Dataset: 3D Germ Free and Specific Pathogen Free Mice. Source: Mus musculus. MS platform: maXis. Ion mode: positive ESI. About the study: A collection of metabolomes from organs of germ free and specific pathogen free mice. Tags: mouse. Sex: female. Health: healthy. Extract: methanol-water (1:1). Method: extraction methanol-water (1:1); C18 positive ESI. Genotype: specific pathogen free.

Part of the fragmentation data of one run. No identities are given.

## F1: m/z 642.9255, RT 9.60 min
strong (>30%): 640.4064 640.9070 642.9205
medium (5-30%): 177.1140 210.1153 289.2610 304.9629 378.2253 641.0109 641.4252

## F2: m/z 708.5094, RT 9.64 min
strong (>30%): 184.0724
medium (5-30%): 185.0760 495.2660 551.3254 607.3923 608.3904 663.4486 706.5427
weak (<5%): 664.4548

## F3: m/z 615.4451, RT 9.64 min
strong (>30%): 615.4420
medium (5-30%): 157.1223 176.9868 177.1085 313.3003 342.8987 377.2304 451.0048 569.3143 611.8976

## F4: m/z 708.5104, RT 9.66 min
strong (>30%): 184.0728 607.3882
medium (5-30%): 87.0434 185.0776 495.2638 551.3283 608.3980 663.4488 664.4534 706.5329

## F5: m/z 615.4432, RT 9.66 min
strong (>30%): 615.4414
medium (5-30%): 87.0535 115.0729 144.0768 157.1149 209.0733 218.0844 333.1917 401.1557 463.2448

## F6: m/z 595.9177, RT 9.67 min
strong (>30%): 55.9035 133.0882 166.0926 177.1104 188.0981 309.3208 310.3137 313.2691 327.0483 380.7816

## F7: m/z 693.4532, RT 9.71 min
strong (>30%): 693.4533
medium (5-30%): 184.0716 211.0959 213.0587 412.1994 437.2107 549.5353 552.3314 691.4449 691.5181

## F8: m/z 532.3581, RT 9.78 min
strong (>30%): 188.1050 532.3599
medium (5-30%): 70.0838 89.0599 144.0818 166.0889 177.1108 406.2809 525.2914 530.2764

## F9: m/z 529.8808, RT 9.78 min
strong (>30%): 130.0983 144.0771 166.0902 188.1020 210.1186 227.1292 369.1388 371.1581 377.2182 527.3984

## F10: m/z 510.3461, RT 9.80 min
strong (>30%): 510.3441
medium (5-30%): 133.0832 144.0767 158.1360 166.0908 186.1228 287.1456 353.6762 390.3297 507.3547

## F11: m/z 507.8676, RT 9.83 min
strong (>30%): 105.0733 117.0949 177.1151 225.1125 230.1419 260.1114 268.2597 336.7505 406.3850 505.3341

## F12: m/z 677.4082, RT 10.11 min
strong (>30%): 495.2642 551.3256 607.3896 663.4562
medium (5-30%): 439.2005 496.2724 552.3322 608.3976 664.4608 677.4056

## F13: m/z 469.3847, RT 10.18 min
strong (>30%): 469.3845
medium (5-30%): 119.9533 156.9880 175.1565 184.8901 285.2518 319.1095 380.7703 386.0522 427.0293

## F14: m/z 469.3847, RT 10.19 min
strong (>30%): 469.3857
medium (5-30%): 79.0574 80.9474 86.0917 165.0846 252.8810 379.6536 439.9162 442.1831 467.2923

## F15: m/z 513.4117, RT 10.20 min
strong (>30%): 513.4131
medium (5-30%): 108.0836 138.0659 209.0905 256.2589 273.7962 363.7877 378.0710 469.3201 499.4494

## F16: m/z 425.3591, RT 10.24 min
strong (>30%): 425.3565
medium (5-30%): 121.1019 137.0983 137.1309 183.1835 297.1541 315.1128 384.2729 391.1853 403.2047

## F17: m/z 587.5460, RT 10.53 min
strong (>30%): 587.5499
medium (5-30%): 87.0405 226.8788 233.0007 242.2918 284.3097 323.2890 435.2105 583.8741 585.4438

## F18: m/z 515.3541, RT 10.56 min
strong (>30%): 515.3530
medium (5-30%): 256.2570 267.8041 271.0408 283.2581 319.7865 336.9914 377.8709 425.1956 513.4062

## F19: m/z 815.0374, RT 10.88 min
strong (>30%): 87.0443 200.1205 203.1264 815.0361
medium (5-30%): 204.1309 229.1415 258.1632 319.2196 812.0509 812.5292

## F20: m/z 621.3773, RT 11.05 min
strong (>30%): 313.1776 553.3873 554.3926 619.3646
medium (5-30%): 105.0018 134.0224 310.2550 314.1824 315.1843 555.3845

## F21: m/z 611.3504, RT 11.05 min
strong (>30%): 313.1801 553.3873
medium (5-30%): 282.2736 299.3029 300.3218 310.3038 314.1861 327.3349 554.3892 555.4928

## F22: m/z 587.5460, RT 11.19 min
strong (>30%): 587.5442
medium (5-30%): 101.0234 201.0351 239.1143 252.9759 284.8220 310.8329 344.7748 429.3117 561.3787

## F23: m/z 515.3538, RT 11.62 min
strong (>30%): 515.3583
medium (5-30%): 80.9495 102.0935 115.9749 184.8988 228.2224 252.9610 426.8063 457.5012 512.2736

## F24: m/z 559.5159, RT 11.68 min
strong (>30%): 559.5140
medium (5-30%): 90.9770 107.0469 120.0038 161.0188 201.0723 263.0791 399.9989 469.2293 515.3206

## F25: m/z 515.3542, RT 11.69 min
strong (>30%): 515.3533
medium (5-30%): 109.1051 175.0408 184.8926 227.1633 283.2701 444.8049 446.9666 496.5984 513.5051

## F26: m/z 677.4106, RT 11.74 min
strong (>30%): 226.9477 677.4092
medium (5-30%): 158.9620 229.1451 270.9789 272.8834 439.3174 619.4695 637.0154 675.5100

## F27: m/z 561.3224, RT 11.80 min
strong (>30%): 559.3792 559.5186 561.3222
medium (5-30%): 141.0743 226.9531 419.3007 437.2023 487.3428 513.4740 515.3225

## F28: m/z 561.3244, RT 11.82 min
strong (>30%): 559.3782 559.5162 561.3215
medium (5-30%): 90.9769 126.0267 217.1991 330.8451 460.3961 516.3152 543.0641

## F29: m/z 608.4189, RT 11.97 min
strong (>30%): 608.4200
medium (5-30%): 146.0907 176.0617 229.1433 334.0675 374.8553 402.2601 415.2894 417.2889 605.4092

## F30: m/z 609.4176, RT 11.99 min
strong (>30%): 123.0872 163.1089 308.9962 366.2266 385.7401 504.3089 527.6885 607.4164 607.5830 609.4224

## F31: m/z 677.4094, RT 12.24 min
strong (>30%): 677.4056
medium (5-30%): 101.0714 162.9997 188.9264 216.9208 278.1888 280.1849 618.4943 664.4788 675.2211

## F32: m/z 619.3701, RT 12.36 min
strong (>30%): 619.3649
medium (5-30%): 191.1799 282.0628 311.2907 313.2754 559.5187 594.4089 616.5807 617.3214 617.3980

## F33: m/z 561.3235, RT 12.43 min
strong (>30%): 559.3739 559.5136 561.3264
medium (5-30%): 90.9748 159.9657 219.9466 242.9659 282.2814 399.2353 515.3211

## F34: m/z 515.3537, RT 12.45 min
strong (>30%): 515.3550
medium (5-30%): 175.0619 177.0718 184.8902 238.9150 256.2617 283.2609 284.2775 399.8037 513.3395

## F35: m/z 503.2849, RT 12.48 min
strong (>30%): 503.2812
medium (5-30%): 184.8893 226.9495 229.0821 230.0007 251.1244 368.9829 437.1830 457.2817 501.3168

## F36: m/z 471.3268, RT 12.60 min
strong (>30%): 471.3244
medium (5-30%): 156.9879 160.0262 181.9454 185.1366 311.0891 425.2833 427.2740 428.2789 463.3007

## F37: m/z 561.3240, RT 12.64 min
strong (>30%): 158.9668 559.3802 559.5141 561.3218
medium (5-30%): 82.9431 443.2376 515.3182 515.3346 543.1611 559.2007

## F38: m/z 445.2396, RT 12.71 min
strong (>30%): 445.2391
medium (5-30%): 90.9750 101.0975 216.9971 338.3831 389.1247 399.2338 401.2480 425.9419 443.2841

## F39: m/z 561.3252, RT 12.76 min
strong (>30%): 515.3148 559.3829 559.5162 561.3214
medium (5-30%): 90.9770 226.9466 254.0402 286.9875 339.7451 559.4395

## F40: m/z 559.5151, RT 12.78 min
strong (>30%): 135.0044 559.5175
medium (5-30%): 80.9455 132.9887 226.9560 242.2844 245.0273 321.1753 399.2305 523.2806

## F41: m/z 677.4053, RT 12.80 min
strong (>30%): 677.4075
medium (5-30%): 158.9676 159.9704 186.1220 226.9479 235.1955 274.9284 332.0600 389.2643 557.7240

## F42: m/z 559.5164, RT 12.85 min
strong (>30%): 559.5153
medium (5-30%): 90.9750 180.9575 216.9247 330.9645 415.2811 469.3020 500.1836 516.3137 556.6514

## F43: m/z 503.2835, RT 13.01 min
strong (>30%): 457.2782 503.2831
medium (5-30%): 139.8988 198.0898 457.3432 458.2833 474.2025 501.3351 501.3635 501.4472

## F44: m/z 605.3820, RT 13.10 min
strong (>30%): 537.3966 603.4141
medium (5-30%): 162.9392 305.0889 310.1687 464.7153 473.2560 538.4011 539.4582 548.6851

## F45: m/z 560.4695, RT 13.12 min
strong (>30%): 139.0699 140.9752 158.9643 310.1293 311.2891 457.2693 515.3133 515.4266 535.9902 557.4248

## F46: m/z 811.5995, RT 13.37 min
strong (>30%): 184.0732
medium (5-30%): 106.0352 130.0166 264.2690 297.0380 379.9059 514.7906 628.5496 809.5679 811.6005
